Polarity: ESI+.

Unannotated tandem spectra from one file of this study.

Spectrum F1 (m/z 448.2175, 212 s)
448.2176 100

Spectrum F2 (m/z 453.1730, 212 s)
453.1730 100

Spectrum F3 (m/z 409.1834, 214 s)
409.1833 100

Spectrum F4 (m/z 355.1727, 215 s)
355.1728 100

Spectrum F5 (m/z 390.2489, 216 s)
390.2491 100

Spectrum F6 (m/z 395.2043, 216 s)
395.2043 100

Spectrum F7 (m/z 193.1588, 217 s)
193.1588 100

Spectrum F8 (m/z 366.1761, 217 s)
366.1761 100

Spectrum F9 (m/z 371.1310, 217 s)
371.1314 100

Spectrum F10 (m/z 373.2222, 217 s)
373.2222 100

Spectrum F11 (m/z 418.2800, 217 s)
418.2800 100

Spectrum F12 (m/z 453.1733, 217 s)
453.1731 100

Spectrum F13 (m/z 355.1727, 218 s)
355.1728 100

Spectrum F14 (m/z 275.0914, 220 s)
275.0914 100

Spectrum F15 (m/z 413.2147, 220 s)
413.2147 100

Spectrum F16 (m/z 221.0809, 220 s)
221.0809 100

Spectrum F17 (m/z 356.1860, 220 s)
356.1858 100

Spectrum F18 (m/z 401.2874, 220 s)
401.2875 100

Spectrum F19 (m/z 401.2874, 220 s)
52.4406 1
69.5700 1
74.1765 2
87.4753 2
96.8343 3
108.4992 1
135.7416 2
164.7776 1
239.0908 2
254.0156 2
401.2875 100

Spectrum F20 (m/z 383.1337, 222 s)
383.1337 100

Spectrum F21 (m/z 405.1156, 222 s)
405.1156 100

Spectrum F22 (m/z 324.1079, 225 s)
324.1079 100

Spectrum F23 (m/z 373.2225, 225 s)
373.2227 100

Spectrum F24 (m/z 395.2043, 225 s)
395.2041 100

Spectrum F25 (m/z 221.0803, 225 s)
221.0804 100

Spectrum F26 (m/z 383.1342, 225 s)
383.1343 100

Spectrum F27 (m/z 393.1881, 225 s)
393.1883 100

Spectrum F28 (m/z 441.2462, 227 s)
441.2462 100

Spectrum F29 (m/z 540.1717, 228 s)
540.1717 100

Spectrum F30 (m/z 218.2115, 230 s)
218.2115 100

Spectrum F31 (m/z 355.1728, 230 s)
355.1727 100

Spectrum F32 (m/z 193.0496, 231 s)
193.0496 100

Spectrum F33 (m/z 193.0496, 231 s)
67.0186 1
125.0595 1
193.0496 100

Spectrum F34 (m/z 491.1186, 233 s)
491.1186 100

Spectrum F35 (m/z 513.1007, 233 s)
513.1006 100

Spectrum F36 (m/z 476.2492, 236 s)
476.2491 100

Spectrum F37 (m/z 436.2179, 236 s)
436.2180 100

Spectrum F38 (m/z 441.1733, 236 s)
441.1733 100

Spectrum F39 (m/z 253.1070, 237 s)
253.1070 100

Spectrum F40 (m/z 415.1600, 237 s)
415.1600 100

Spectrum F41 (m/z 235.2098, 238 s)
234.2065 100
235.2098 13

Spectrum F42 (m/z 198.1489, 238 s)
198.1490 100

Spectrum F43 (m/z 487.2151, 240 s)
487.2150 100

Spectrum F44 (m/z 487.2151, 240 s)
137.1030 3
147.0434 5
443.2261 4
487.2141 100

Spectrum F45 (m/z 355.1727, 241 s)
355.1727 100

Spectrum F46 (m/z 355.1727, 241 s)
73.0473 2
91.0580 1
103.8739 1
286.8322 1
355.1725 100

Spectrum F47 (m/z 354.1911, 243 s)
354.1911 100

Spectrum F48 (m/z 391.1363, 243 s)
391.1363 100

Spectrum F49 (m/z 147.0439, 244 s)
147.0439 100

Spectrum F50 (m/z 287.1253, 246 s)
287.1253 100

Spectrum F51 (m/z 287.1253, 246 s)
72.8929 5
100.9179 2
287.1253 100

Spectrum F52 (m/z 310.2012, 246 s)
310.2012 100

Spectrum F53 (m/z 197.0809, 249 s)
197.0809 100

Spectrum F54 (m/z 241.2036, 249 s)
241.2036 100

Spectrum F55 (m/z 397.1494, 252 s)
397.1494 100

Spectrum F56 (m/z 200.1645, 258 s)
200.1646 100

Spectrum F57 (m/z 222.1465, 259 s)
222.1464 100

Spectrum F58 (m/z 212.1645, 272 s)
212.1646 100

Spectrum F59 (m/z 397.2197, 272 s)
397.2198 100

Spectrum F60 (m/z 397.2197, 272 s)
50.0638 2
74.1067 2
212.9053 2
397.2198 100

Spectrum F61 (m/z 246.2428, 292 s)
246.2427 100

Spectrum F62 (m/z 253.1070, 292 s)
253.1070 100

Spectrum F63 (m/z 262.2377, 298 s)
262.2377 100

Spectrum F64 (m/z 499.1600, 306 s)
499.1600 100

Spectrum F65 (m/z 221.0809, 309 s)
221.0809 100

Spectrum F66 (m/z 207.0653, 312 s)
207.0653 100

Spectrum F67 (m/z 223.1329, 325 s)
223.1329 100

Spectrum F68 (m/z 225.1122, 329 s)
225.1122 100

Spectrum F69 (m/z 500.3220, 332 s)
500.3220 100

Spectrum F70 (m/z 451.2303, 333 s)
451.2303 100

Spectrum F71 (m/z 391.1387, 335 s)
391.1387 100

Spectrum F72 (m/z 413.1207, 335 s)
413.1207 100

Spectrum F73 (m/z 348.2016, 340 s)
348.2017 100

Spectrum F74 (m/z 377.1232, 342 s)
377.1232 100

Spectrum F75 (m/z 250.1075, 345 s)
250.1075 100

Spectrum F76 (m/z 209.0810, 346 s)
209.0809 100

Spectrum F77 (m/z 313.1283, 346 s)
313.1282 100

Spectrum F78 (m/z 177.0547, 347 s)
177.0548 100

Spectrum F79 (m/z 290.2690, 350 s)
290.2689 100

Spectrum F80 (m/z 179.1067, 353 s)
179.1067 100

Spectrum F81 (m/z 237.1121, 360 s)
237.1121 100

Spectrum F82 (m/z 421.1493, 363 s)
421.1493 100

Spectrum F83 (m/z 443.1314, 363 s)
443.1314 100

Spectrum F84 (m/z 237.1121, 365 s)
237.1121 100

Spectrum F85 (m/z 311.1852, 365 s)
311.1853 100

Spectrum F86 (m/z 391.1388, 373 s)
391.1389 100

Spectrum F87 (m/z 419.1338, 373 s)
419.1339 100

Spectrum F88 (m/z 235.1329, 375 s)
235.1329 100

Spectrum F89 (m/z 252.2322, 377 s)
252.2322 100

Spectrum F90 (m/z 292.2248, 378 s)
292.2246 100

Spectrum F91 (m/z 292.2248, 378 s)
50.8125 2
52.8445 2
56.8733 2
62.2703 2
82.3805 2
95.7166 2
96.8340 3
96.8392 2
151.3785 2
170.4347 2
220.5796 2
275.1994 2
292.2245 100
